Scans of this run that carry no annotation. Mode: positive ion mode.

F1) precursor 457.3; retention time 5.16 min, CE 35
{"peaks": [[233.1, 357], [234.1, 24], [345.2, 1000], [346.3, 118]]}

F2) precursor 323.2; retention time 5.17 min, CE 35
{"peaks": [[94.8, 52], [96.8, 57], [98.9, 61], [109.0, 51], [110.9, 46], [137.0, 50], [148.9, 48], [304.4, 1000], [305.4, 216], [306.4, 66]]}

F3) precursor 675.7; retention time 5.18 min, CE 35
{"peaks": [[303.4, 55], [321.3, 61], [338.4, 1000]]}

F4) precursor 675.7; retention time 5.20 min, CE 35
{"peaks": [[303.4, 52], [321.3, 71], [338.4, 1000]]}

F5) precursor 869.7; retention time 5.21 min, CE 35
{"peaks": [[322.4, 40], [323.1, 165], [433.7, 42], [434.6, 191], [435.2, 1000]]}

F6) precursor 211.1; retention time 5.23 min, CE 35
{"peaks": [[104.9, 300], [116.9, 556], [117.9, 289], [118.9, 169], [150.9, 217], [165.0, 173], [168.9, 507], [175.0, 174], [183.0, 207], [193.0, 1000]]}

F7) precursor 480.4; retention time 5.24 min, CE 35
{"peaks": [[210.4, 37], [256.2, 44], [284.4, 40], [322.9, 237], [421.4, 50], [434.5, 220], [435.2, 1000], [447.3, 43], [461.5, 183], [462.5, 57]]}

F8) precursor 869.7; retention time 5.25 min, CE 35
{"peaks": [[322.1, 26], [322.9, 167], [433.5, 76], [435.1, 1000], [457.4, 32]]}

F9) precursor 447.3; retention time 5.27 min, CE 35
{"peaks": [[312.5, 605], [321.3, 940], [334.4, 219], [358.4, 534], [359.4, 307], [415.5, 854], [428.6, 505], [429.5, 1000], [430.2, 793], [431.3, 387]]}

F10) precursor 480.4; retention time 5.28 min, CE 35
{"peaks": [[210.7, 60], [256.3, 69], [284.3, 83], [322.5, 70], [323.1, 137], [421.4, 76], [435.0, 1000], [447.4, 100], [461.4, 289], [462.5, 123]]}

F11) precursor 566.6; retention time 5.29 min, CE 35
{"peaks": [[266.2, 112], [283.1, 597], [284.4, 1000], [505.4, 123], [507.6, 130], [509.5, 183], [533.4, 144], [547.5, 351], [548.5, 484], [549.7, 175]]}

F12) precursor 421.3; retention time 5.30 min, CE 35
{"peaks": [[268.3, 21], [286.3, 1000], [287.4, 109], [328.3, 88]]}

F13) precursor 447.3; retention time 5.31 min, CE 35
{"peaks": [[141.0, 81], [148.9, 145], [307.2, 116], [312.3, 317], [321.2, 1000], [322.3, 166], [415.5, 208], [429.4, 206], [430.2, 249], [431.2, 148]]}

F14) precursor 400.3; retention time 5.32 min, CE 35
{"peaks": [[238.6, 165], [239.3, 229], [269.0, 84], [298.3, 515], [299.2, 161], [341.2, 1000], [342.4, 76], [381.4, 120], [382.4, 120], [383.2, 136]]}

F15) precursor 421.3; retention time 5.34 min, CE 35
{"peaks": [[268.3, 27], [284.4, 37], [285.6, 96], [286.3, 1000], [287.4, 120], [326.3, 27], [327.3, 99], [328.3, 120], [403.3, 22]]}

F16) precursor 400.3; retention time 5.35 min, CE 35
{"peaks": [[238.3, 70], [239.2, 250], [298.3, 441], [299.1, 174], [339.4, 125], [340.7, 120], [341.3, 1000], [342.3, 64], [381.3, 66], [382.6, 97]]}

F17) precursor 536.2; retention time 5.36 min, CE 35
{"peaks": [[221.1, 34], [281.1, 983], [298.1, 76], [298.8, 609], [415.0, 69], [503.1, 853], [504.1, 32], [518.3, 141], [519.0, 1000], [520.0, 39]]}

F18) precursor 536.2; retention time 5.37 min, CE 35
{"peaks": [[221.0, 32], [281.0, 1000], [297.1, 30], [298.8, 661], [415.1, 64], [489.5, 54], [503.1, 855], [504.1, 28], [518.3, 140], [519.0, 986]]}

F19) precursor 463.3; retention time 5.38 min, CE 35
{"peaks": [[179.0, 45], [351.4, 29], [403.4, 53], [405.4, 43], [407.5, 97], [420.3, 30], [430.4, 1000], [431.4, 284], [444.8, 124], [445.6, 213]]}

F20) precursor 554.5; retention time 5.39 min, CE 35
{"peaks": [[254.4, 190], [270.2, 232], [282.3, 137], [283.3, 231], [298.3, 217], [311.3, 333], [507.7, 97], [522.6, 145], [535.7, 287], [536.7, 1000]]}

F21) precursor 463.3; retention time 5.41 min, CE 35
{"peaks": [[312.3, 49], [351.4, 52], [403.4, 76], [405.4, 49], [407.5, 125], [429.4, 63], [430.4, 1000], [431.4, 284], [444.7, 116], [445.5, 233]]}

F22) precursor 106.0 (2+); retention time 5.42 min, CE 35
{"peaks": [[60.2, 1000], [61.0, 198], [62.9, 220], [72.6, 194], [78.0, 618], [79.0, 362], [88.0, 699], [105.9, 244]]}

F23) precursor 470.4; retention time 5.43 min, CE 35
{"peaks": [[329.2, 143], [330.2, 48], [334.4, 1000], [335.4, 185], [366.4, 141], [368.5, 42], [425.3, 121], [451.4, 99], [452.5, 47], [453.4, 60]]}

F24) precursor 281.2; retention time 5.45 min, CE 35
{"peaks": [[149.0, 570], [150.0, 458], [155.0, 222], [205.1, 739], [205.9, 1000], [207.0, 213], [225.2, 203], [245.2, 225], [263.2, 805], [265.1, 268]]}

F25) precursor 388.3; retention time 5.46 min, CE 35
{"peaks": [[179.0, 307], [284.2, 1000], [285.2, 340], [296.3, 351], [303.2, 289], [329.2, 489], [331.2, 437], [343.3, 348], [370.4, 508], [371.3, 806]]}

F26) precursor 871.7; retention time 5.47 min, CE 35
{"peaks": [[447.4, 1000]]}

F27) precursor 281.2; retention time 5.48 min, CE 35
{"peaks": [[126.9, 207], [148.9, 408], [150.0, 468], [155.0, 447], [205.0, 521], [205.9, 1000], [207.1, 234], [225.1, 220], [239.1, 230], [263.3, 840]]}

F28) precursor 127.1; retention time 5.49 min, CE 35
{"peaks": [[56.9, 98], [66.8, 25], [70.9, 57], [80.9, 174], [84.9, 80], [94.8, 127], [98.9, 60], [108.9, 1000], [109.9, 26], [126.9, 31]]}

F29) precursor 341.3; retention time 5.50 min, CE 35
{"peaks": [[155.0, 487], [196.9, 451], [254.2, 992], [255.3, 181], [280.3, 270], [281.1, 368], [283.2, 228], [298.3, 1000], [299.4, 237], [322.3, 76]]}

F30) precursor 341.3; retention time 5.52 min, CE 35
{"peaks": [[127.0, 92], [155.0, 618], [196.9, 580], [254.3, 1000], [255.2, 193], [280.3, 293], [281.1, 540], [283.3, 291], [298.3, 950], [299.3, 234]]}

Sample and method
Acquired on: Thermo LTQ XL
Run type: pooled QC
This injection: chromatography: Reversed phase; Agilent Pursuit 5 C18 (150 x 2.1mm, 5um); material: Blood (plasma)
Project: Development of Novel Pancreatic Cancer Diagnostic Biomarkers via Lipidomic Profiling - Untargeted metabolomics in mice plasma
Repository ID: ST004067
